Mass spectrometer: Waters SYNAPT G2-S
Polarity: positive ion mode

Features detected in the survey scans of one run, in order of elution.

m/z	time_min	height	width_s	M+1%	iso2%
214.136	3.88	1.2e2	3	-	-
174.122	3.88	5.5e1	4	-	-
158.968	3.89	1.5e2	11	-	-
199.147	3.89	1.5e2	6	-	-
192.938	3.89	1.3e2	7	-	-
145.949	3.89	7.8e1	5	-	-
158.956	3.89	6.3e1	4	-	-
138.966	3.89	2.0e2	7	-	-
140.998	3.89	1.9e2	4	-	-
172.127	3.89	1.6e2	6	-	-
102.006	3.90	3.2e2	5	-	-
114.958	3.90	2.0e2	8	-	-
138.983	3.91	1.4e2	4	-	-
149.018	3.92	2.6e2	6	-	-
141.977	3.92	2.3e2	3	-	-
140.063	3.92	1.4e2	17	-	-
118.080	3.93	1.8e2	7	-	-
98.966	3.93	1.3e2	12	-	-
347.822	3.93	8.5e1	7	-	-
154.978	3.93	2.5e2	4	-	-
130.002	3.93	1.8e2	3	-	-
279.867	3.93	1.7e2	1	-	-
160.959	3.93	1.2e2	3	-	-
187.125	3.93	7.9e1	2	-	-
184.879	3.93	6.7e1	3	-	-
174.145	3.94	2.0e2	4	-	-
177.945	3.94	1.9e2	5	-	-
170.092	3.94	1.3e2	5	-	-
429.249	3.94	1.2e2	9	-	-
98.979	3.94	7.7e1	5	-	-
171.146	3.95	3.5e2	2	-	-
217.102	3.95	2.2e2	9	-	-
218.925	3.95	1.1e2	3	-	-
136.925	3.95	2.1e2	8	-	-
135.075	3.95	1.9e2	3	-	-
140.957	3.95	1.7e2	3	-	-
142.956	3.95	1.4e2	4	-	-
94.959	3.95	1.3e2	8	-	-
120.005	3.95	1.2e2	5	-	-
133.059	3.95	8.7e1	3	-	-
232.944	3.95	8.1e1	2	-	-
145.029	3.96	1.2e2	12	-	-
162.933	3.96	1.1e2	2	-	-
284.297	3.96	8.2e1	2	-	-
280.875	3.96	7.3e1	7	-	-
214.917	3.97	3.5e2	8	-	-
181.928	3.97	2.0e2	2	-	-
268.909	3.97	1.9e2	4	-	-
138.957	3.97	1.8e2	3	-	-
156.957	3.97	1.3e2	6	-	-
258.890	3.97	1.0e2	5	-	-
301.078	3.98	4.0e2	6	-	-
116.971	3.98	1.7e2	4	-	-
126.982	3.98	1.3e2	5	-	-
110.003	3.98	1.2e2	6	-	-
135.985	4.02	1.2e2	3	-	-
230.887	4.02	3.0e2	3	-	-
168.950	4.02	1.4e2	5	-	-
191.915	4.02	7.5e1	6	-	-
219.897	4.02	7.0e1	7	-	-
214.913	4.03	1.5e2	4	-	-
223.905	4.03	1.2e2	3	-	-
100.950	4.04	2.1e2	8	-	-
114.963	4.04	1.7e2	6	-	-
218.866	4.04	1.1e2	10	-	-
176.980	4.04	9.7e1	4	-	-
182.958	4.05	2.8e2	5	-	-
140.961	4.05	2.1e2	3	-	-
281.099	4.05	1.5e2	9	-	-
213.883	4.05	8.8e1	8	-	-
296.911	4.06	1.2e2	6	-	-
152.975	4.06	7.2e1	4	-	-
195.909	4.06	3.0e2	6	-	-
70.934	4.06	1.3e2	7	-	-
170.973	4.07	3.9e2	11	-	-
230.890	4.07	3.0e2	7	-	-
98.964	4.07	1.9e2	10	-	-
138.966	4.08	1.8e2	3	-	-
214.139	4.08	1.8e2	12	-	-
240.887	4.08	1.0e2	3	-	-
149.018	4.09	2.6e2	9	-	-
131.075	4.09	1.4e2	6	-	-
150.909	4.09	1.3e2	4	-	-
145.950	4.09	9.9e1	3	-	-
284.294	4.09	8.1e1	4	-	-
144.986	4.09	7.1e1	5	-	-
284.237	4.10	1.2e2	3	-	-
114.959	4.11	2.0e2	3	-	-
88.006	4.11	8.8e1	4	-	-
190.931	4.12	1.9e2	5	-	-
192.945	4.12	1.5e2	7	-	-
99.963	4.12	1.3e2	3	-	-
214.141	4.12	1.2e2	3	-	-
177.122	4.12	1.1e2	6	-	-
181.928	4.12	9.6e1	5	-	-
229.137	4.12	1.5e2	4	-	-
172.972	4.12	9.0e1	3	-	-
213.888	4.12	7.6e1	4	-	-
96.966	4.12	6.2e1	4	-	-
199.178	4.13	2.0e2	7	-	-
217.099	4.13	1.1e2	4	-	-
86.012	4.13	8.9e1	9	-	-
183.109	4.14	3.5e2	3	-	-
102.007	4.14	3.2e2	7	-	-
209.978	4.14	1.8e2	3	-	-
279.870	4.14	8.7e1	2	-	-
193.157	4.15	1.8e2	6	-	-
268.911	4.16	2.7e2	3	-	-
140.960	4.16	2.0e2	3	-	-
184.881	4.16	1.1e2	3	-	-
124.951	4.16	1.0e2	7	-	-
111.086	4.16	9.2e1	6	-	-
182.958	4.16	2.8e2	5	-	-
172.129	4.16	2.4e2	7	-	-
181.105	4.16	1.3e2	6	-	-
162.932	4.16	1.2e2	7	-	-
141.929	4.16	1.1e2	5	-	-
142.117	4.16	7.8e1	4	-	-
176.981	4.17	2.7e2	1	-	-
137.960	4.17	2.1e2	5	-	-
192.936	4.17	1.9e2	2	-	-
140.997	4.17	1.8e2	11	-	-
100.926	4.18	1.6e2	11	-	-
177.944	4.19	1.7e2	6	-	-
229.136	4.19	1.4e2	8	-	-
78.977	4.19	1.3e2	7	-	-
88.974	4.19	1.6e2	7	-	-
115.000	4.19	1.2e2	6	-	-
195.118	4.19	7.0e1	6	-	-
209.979	4.19	6.8e1	5	-	-
214.915	4.23	2.9e2	9	-	-
181.930	4.23	1.7e2	6	-	-
130.960	4.23	1.5e2	6	-	-
140.062	4.23	1.4e2	9	-	-
170.115	4.23	1.3e2	5	-	-
154.975	4.23	2.0e2	3	-	-
135.986	4.23	1.2e2	6	-	-
131.944	4.23	7.9e1	5	-	-
284.296	4.24	2.5e2	2	-	-
171.148	4.24	2.2e2	2	-	-
138.982	4.24	1.8e2	9	-	-
177.123	4.24	1.7e2	5	-	-
112.966	4.24	8.6e1	7	-	-
136.916	4.24	2.3e2	6	-	-
151.917	4.24	1.8e2	8	-	-
114.962	4.24	1.5e2	11	-	-
143.954	4.24	1.2e2	7	-	-
152.974	4.24	7.6e1	6	-	-
134.936	4.25	2.8e2	7	-	-
122.055	4.25	2.3e2	2	-	-
130.059	4.25	8.1e1	2	-	-
307.863	4.26	1.2e2	4	-	-
187.124	4.26	1.2e2	6	-	-
296.906	4.26	1.1e2	7	-	-
219.935	4.26	6.8e1	3	-	-
100.950	4.27	2.3e2	7	-	-
141.978	4.27	2.3e2	5	-	-
429.249	4.27	1.8e2	9	-	-
163.035	4.27	1.2e2	4	-	-
112.950	4.27	1.2e2	3	-	-
124.950	4.27	1.2e2	8	-	-
112.961	4.27	1.0e2	4	-	-
170.975	4.27	3.8e2	3	-	-
301.075	4.27	3.6e2	13	-	-
156.956	4.27	2.4e2	2	-	-
70.934	4.27	8.3e1	3	-	-
137.959	4.28	3.1e2	2	-	-
214.917	4.28	2.3e2	3	-	-
140.990	4.28	1.2e2	2	-	-
217.102	4.28	2.5e2	2	-	-
413.273	4.28	2.2e2	6	-	-
284.239	4.28	2.1e2	2	-	-
139.957	4.28	1.6e2	4	-	-
172.973	4.28	1.3e2	4	-	-
116.969	4.29	2.6e2	5	-	-
175.108	4.29	8.6e1	4	-	-
78.978	4.30	1.9e2	2	-	-
232.944	4.30	1.3e2	4	-	-
141.930	4.30	1.2e2	3	-	-
105.028	4.30	1.1e2	4	-	-
92.994	4.30	1.1e2	3	-	-
142.961	4.30	1.0e2	6	-	-
115.974	4.30	7.9e1	4	-	-
126.980	4.31	1.3e2	7	-	-
347.821	4.31	1.0e2	4	-	-
222.126	4.31	7.4e1	8	-	-
136.926	4.31	2.2e2	7	-	-
145.031	4.31	1.6e2	6	-	-
111.086	4.31	1.2e2	3	-	-
181.981	4.31	1.1e2	4	-	-
181.105	4.32	3.1e2	4	-	-
199.144	4.32	1.7e2	4	-	-
204.113	4.32	1.5e2	2	-	-
174.143	4.32	9.9e1	3	-	-
384.269	4.32	9.3e1	3	-	-
200.142	4.34	3.5e2	3	-	-
214.139	4.34	1.8e2	6	-	-
177.123	4.34	1.6e2	4	-	-
223.903	4.34	1.3e2	2	-	-
194.951	4.34	9.9e1	2	-	-
98.979	4.34	8.6e1	8	-	-
258.887	4.34	7.4e1	4	-	-
171.144	4.34	3.9e2	2	-	-
230.888	4.34	2.8e2	8	-	-
182.956	4.34	2.7e2	8	-	-
301.074	4.34	2.6e2	4	-	-
126.966	4.34	2.5e2	8	-	-
199.178	4.34	2.3e2	2	-	-
312.330	4.34	1.7e2	6	-	-
179.103	4.34	9.3e1	3	-	-
178.119	4.34	9.2e1	3	-	-
125.980	4.35	1.8e2	5	-	-
98.963	4.35	1.4e2	4	-	-
102.006	4.36	2.8e2	4	-	-
99.963	4.36	1.6e2	6	-	-
162.933	4.36	1.7e2	4	-	-
135.074	4.36	1.4e2	4	-	-
92.959	4.36	1.1e2	6	-	-
156.957	4.36	1.0e2	2	-	-
187.123	4.36	1.0e2	2	-	-
166.954	4.37	2.4e2	5	-	-
140.955	4.37	1.5e2	3	-	-
177.944	4.38	2.2e2	7	-	-
293.112	4.38	8.7e1	14	-	-
301.079	4.39	3.5e2	8	-	-
111.962	4.39	2.1e2	5	-	-
149.020	4.39	2.1e2	3	-	-
154.976	4.39	1.8e2	5	-	-
161.091	4.39	1.6e2	18	-	-
142.958	4.39	1.5e2	13	-	-
120.005	4.39	1.4e2	10	-	-
217.103	4.39	4.1e2	4	-	-
122.055	4.39	1.4e2	5	-	-
55.927	4.39	1.4e2	2	-	-
192.155	4.40	3.9e2	4	-	-
139.982	4.40	3.7e2	9	-	-
268.910	4.40	3.7e2	4	-	-
193.927	4.40	1.7e2	2	-	-
429.246	4.40	1.2e2	8	-	-
210.110	4.40	1.1e2	6	-	-
161.007	4.41	3.1e2	7	-	-
179.913	4.41	1.5e2	9	-	-
157.997	4.41	1.3e2	6	-	-
100.925	4.43	1.8e2	9	-	-
199.176	4.43	9.3e1	3	-	-
168.951	4.44	1.6e2	10	-	-
133.922	4.44	1.4e2	5	-	-
93.967	4.44	1.4e2	5	-	-
413.279	4.45	2.4e2	5	-	-
112.949	4.45	1.3e2	6	-	-
207.132	4.45	7.9e1	3	-	-
413.271	4.46	1.9e2	4	-	-
149.091	4.46	7.7e1	6	-	-
172.974	4.47	1.8e2	3	-	-
178.118	4.47	1.7e2	3	-	-
199.148	4.47	1.2e2	12	-	-
94.958	4.48	2.6e2	2	-	-
218.927	4.48	1.7e2	2	-	-
177.120	4.48	1.7e2	3	-	-
192.946	4.49	2.3e2	9	-	-
191.935	4.49	2.1e2	5	-	-
268.913	4.49	1.7e2	4	-	-
130.002	4.49	1.6e2	14	-	-
166.954	4.49	1.6e2	4	-	-
86.011	4.49	1.3e2	4	-	-
220.934	4.49	1.2e2	5	-	-
138.966	4.49	1.1e2	8	-	-
383.267	4.49	1.0e2	3	-	-
195.909	4.49	3.2e2	4	-	-
184.989	4.49	2.0e2	9	-	-
142.961	4.49	1.5e2	2	-	-
284.236	4.49	1.2e2	10	-	-
145.030	4.49	1.1e2	2	-	-
170.973	4.50	3.1e2	8	-	-
279.863	4.50	1.1e2	5	-	-
156.037	4.51	4.1e2	3	-	-
137.962	4.51	2.2e2	4	-	-
199.178	4.51	1.8e2	11	-	-
284.296	4.51	1.3e2	4	-	-
78.978	4.51	9.7e1	8	-	-
182.959	4.52	3.4e2	14	-	-
170.092	4.52	2.1e2	4	-	-
229.139	4.52	1.9e2	7	-	-
118.080	4.52	1.6e2	9	-	-
92.960	4.52	1.3e2	4	-	-
127.950	4.52	8.7e1	4	-	-
174.145	4.52	2.6e2	3	-	-
154.978	4.52	1.7e2	4	-	-
175.106	4.52	8.8e1	2	-	-
135.073	4.53	1.4e2	4	-	-
105.027	4.53	1.4e2	7	-	-
156.959	4.53	1.0e2	6	-	-
413.280	4.54	2.0e2	2	-	-
152.976	4.54	1.5e2	5	-	-
143.953	4.54	1.4e2	4	-	-
170.114	4.54	1.2e2	2	-	-
181.103	4.54	1.2e2	8	-	-
95.966	4.54	2.2e2	10	-	-
181.929	4.54	2.1e2	6	-	-
140.063	4.54	1.7e2	10	-	-
140.990	4.54	1.5e2	4	-	-
98.979	4.54	1.4e2	3	-	-
163.035	4.54	1.3e2	13	-	-
94.959	4.55	2.2e2	3	-	-
157.077	4.55	1.9e2	5	-	-
192.143	4.55	1.3e2	6	-	-
236.939	4.55	1.2e2	4	-	-
199.175	4.55	9.7e1	3	-	-
139.983	4.56	2.7e2	12	-	-
214.138	4.56	2.6e2	3	-	-
184.881	4.56	1.9e2	6	-	-
111.086	4.56	1.4e2	11	-	-
151.916	4.56	9.3e1	7	-	-
209.925	4.57	1.8e2	7	-	-
156.956	4.57	1.4e2	6	-	-
193.914	4.57	1.1e2	3	-	-
140.997	4.57	9.9e1	11	-	-
103.949	4.57	6.5e1	4	-	-
122.054	4.58	1.8e2	6	-	-
293.112	4.58	1.2e2	5	-	-
116.022	4.58	1.0e2	8	-	-
115.002	4.58	1.0e2	6	-	-
140.962	4.58	1.9e2	11	-	-
193.925	4.58	1.9e2	5	-	-
155.113	4.58	9.1e1	8	-	-
258.887	4.58	8.9e1	5	-	-
139.957	4.58	8.7e1	5	-	-
174.124	4.58	8.0e1	2	-	-
110.002	4.59	1.2e2	6	-	-
93.967	4.60	9.3e1	6	-	-
114.965	4.61	1.8e2	7	-	-
240.886	4.61	1.2e2	8	-	-
177.123	4.61	1.1e2	9	-	-
172.972	4.61	1.6e2	4	-	-
219.055	4.65	2.3e2	5	-	-
114.959	4.65	2.2e2	7	-	-
172.128	4.65	1.2e2	4	-	-
143.954	4.66	1.7e2	8	-	-
268.910	4.67	2.5e2	7	-	-
197.125	4.67	2.1e2	10	-	-
116.968	4.67	1.6e2	7	-	-
98.964	4.67	1.3e2	12	-	-
103.950	4.67	9.1e1	7	-	-
190.931	4.67	2.9e2	3	-	-
99.962	4.67	1.9e2	8	-	-
195.908	4.68	3.0e2	10	-	-
142.960	4.68	1.9e2	10	-	-
312.326	4.68	1.7e2	7	-	-
214.918	4.68	1.5e2	3	-	-
284.237	4.68	1.4e2	9	-	-
141.975	4.68	8.2e1	5	-	-
111.963	4.70	1.7e2	5	-	-
233.097	4.70	1.2e2	9	-	-
157.999	4.70	8.0e1	3	-	-
301.079	4.71	3.7e2	8	24	-
170.092	4.71	2.6e2	2	-	-
181.105	4.71	1.7e2	11	-	-
170.973	4.71	3.2e2	3	-	-
192.946	4.71	2.7e2	2	-	-
190.928	4.71	1.6e2	4	-	-
183.110	4.72	3.3e2	8	-	-
161.007	4.72	2.1e2	7	-	-
154.977	4.72	1.6e2	4	-	-
124.949	4.72	1.1e2	4	-	-
284.296	4.72	1.6e2	4	-	-
247.892	4.72	1.3e2	5	-	-
88.007	4.72	8.0e1	3	-	-
192.155	4.74	3.9e2	6	-	-
195.118	4.74	2.7e2	2	-	-
140.997	4.74	1.2e2	3	-	-
138.957	4.74	8.7e1	4	-	-
104.002	4.75	3.9e2	4	-	-
157.080	4.75	3.4e2	3	-	-
100.950	4.75	2.7e2	8	-	-
126.981	4.75	1.9e2	16	-	-
246.861	4.75	1.4e2	10	-	-
102.006	4.75	3.0e2	4	-	-
279.866	4.75	1.2e2	7	-	-
170.113	4.75	1.1e2	3	-	-
94.959	4.76	2.4e2	3	-	-
182.957	4.76	2.2e2	5	-	-
177.944	4.77	1.5e2	7	-	-
200.141	4.78	3.7e2	10	-	-
187.122	4.78	2.2e2	4	-	-
181.930	4.78	1.7e2	2	-	-
111.085	4.78	1.6e2	20	-	-
199.146	4.78	1.5e2	4	-	-
86.012	4.78	1.1e2	2	-	-
190.931	4.79	2.0e2	5	-	-
135.986	4.80	1.4e2	9	-	-
163.035	4.80	1.4e2	6	-	-
429.248	4.80	1.3e2	7	-	-
209.925	4.81	2.3e2	13	-	-
98.965	4.81	1.9e2	7	-	-
181.106	4.81	1.7e2	5	-	-
156.957	4.81	8.8e1	3	-	-
168.950	4.81	6.3e1	4	-	-
182.960	4.81	2.0e2	3	-	-
140.063	4.81	1.3e2	6	-	-
130.003	4.81	1.1e2	5	-	-
